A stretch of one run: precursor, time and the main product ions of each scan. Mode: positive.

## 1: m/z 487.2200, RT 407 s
strong (>30%): 123.113 146.059 163.086 186.016 250.861 310.270 365.388 380.422 428.047 485.123

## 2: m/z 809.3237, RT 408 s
strong (>30%): 117.083 226.950 268.857 351.809 353.169 371.849 484.814 536.810 540.153 741.335

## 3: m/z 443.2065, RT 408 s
strong (>30%): 142.934 154.042 189.131 311.302 315.088 345.055 375.293 414.705 427.833 437.491

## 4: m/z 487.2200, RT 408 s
strong (>30%): 105.978 141.960 156.084 161.067 171.008 176.079 184.888 203.118 258.131 362.074

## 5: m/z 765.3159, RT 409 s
strong (>30%): 115.076 134.998 150.933 185.894 359.851 383.187 411.452 424.173 578.208 702.700

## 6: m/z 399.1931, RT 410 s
strong (>30%): 126.032 129.986 205.111 277.315 296.285 310.298 329.056 336.010 374.190 397.103

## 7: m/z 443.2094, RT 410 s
strong (>30%): 184.891 185.885 196.987 229.090 284.024 311.315 329.074 369.175 374.302 385.180

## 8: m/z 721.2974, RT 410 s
strong (>30%): 266.947 311.958 384.154 391.905 437.204 463.193 537.649 587.269 589.538 719.458

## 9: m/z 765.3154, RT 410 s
strong (>30%): 163.030 222.906 231.010 253.170 324.150 371.155 387.187 397.281 640.045 681.994

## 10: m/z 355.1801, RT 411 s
strong (>30%): 113.077 145.026 150.933 222.128 259.845 308.201 324.318 341.158 349.431 355.181

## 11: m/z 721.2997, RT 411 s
strong (>30%): 128.953 135.003 226.947 381.871 385.161 398.905 461.755 494.498 577.543 673.171

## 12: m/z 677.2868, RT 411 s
strong (>30%): 148.920 184.894 258.019 288.922 317.207 337.098 371.170 491.806 522.755 654.470

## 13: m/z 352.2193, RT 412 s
strong (>30%): 95.084 110.107 121.109 184.888 296.114 338.184
medium (5-30%): 323.994

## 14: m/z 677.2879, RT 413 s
strong (>30%): 200.945 297.272 321.700 352.799 367.181 368.854 411.101 459.819 481.257 525.206

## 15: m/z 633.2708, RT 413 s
strong (>30%): 165.930 184.884 226.941 260.949 339.253 437.229 468.368 532.047 558.442 579.328

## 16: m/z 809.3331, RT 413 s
strong (>30%): 196.080 291.923 307.080 367.197 372.171 459.853 496.035 519.942 579.155 719.827

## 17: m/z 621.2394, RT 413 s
strong (>30%): 129.988 196.206 199.034 345.806 362.832 385.180 403.913 458.791 499.307 619.472

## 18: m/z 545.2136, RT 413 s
strong (>30%): 193.013 193.052 303.201 371.189 374.155 386.185 408.297 445.150 461.130 543.349

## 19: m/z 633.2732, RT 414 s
strong (>30%): 107.968 226.946 247.871 301.142 311.283 329.240 352.844 519.166 558.409 613.429

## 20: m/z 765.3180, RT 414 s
strong (>30%): 220.937 249.123 260.002 331.874 413.210 422.293 521.822 562.668 608.284 628.072

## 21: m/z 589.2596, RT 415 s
strong (>30%): 239.071 276.742 341.751 374.980 392.216 392.342 393.206 437.100 467.947 580.296

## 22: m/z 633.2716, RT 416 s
strong (>30%): 107.966 226.954 234.889 313.845 385.188 394.173 473.400 623.760 626.731 630.739

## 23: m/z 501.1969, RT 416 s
strong (>30%): 140.961 158.974 166.980 182.888 226.947 320.163 385.176 418.739 433.230 479.090

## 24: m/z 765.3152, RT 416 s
strong (>30%): 135.005 177.012 185.902 187.923 195.001 242.933 305.941 367.899 603.391 665.447

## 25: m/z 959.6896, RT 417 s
strong (>30%): 129.988 145.057 175.957 226.950 227.956 303.908 358.278 366.804 536.173 713.774

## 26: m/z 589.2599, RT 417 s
strong (>30%): 154.089 184.880 252.888 269.859 281.290 384.025 384.852 426.192 494.542 586.994

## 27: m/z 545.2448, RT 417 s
strong (>30%): 129.988 177.091 233.023 252.876 265.058 303.024 315.964 336.221 388.437 508.870

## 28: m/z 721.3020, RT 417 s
strong (>30%): 242.924 250.848 371.167 437.146 464.346 470.292 519.167 581.404 621.446 635.566

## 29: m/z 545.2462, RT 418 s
strong (>30%): 140.152 166.980 185.885 209.049 217.211 256.086 323.852 351.223 510.361 543.363

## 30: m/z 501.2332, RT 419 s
strong (>30%): 99.084 184.888 197.927 217.020 226.944 289.131 301.833 414.336 445.083 471.665

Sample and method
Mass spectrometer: maXis
Preparation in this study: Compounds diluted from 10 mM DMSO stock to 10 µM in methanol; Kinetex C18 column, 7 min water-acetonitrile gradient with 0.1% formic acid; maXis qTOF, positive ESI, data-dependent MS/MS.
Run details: method: Bruker maXis qTOF, positive ESI, C18 reversed phase LC-MS/MS; run type: standard; material: natural product library compound MLS001158712
Study: NIH Natural Products Library
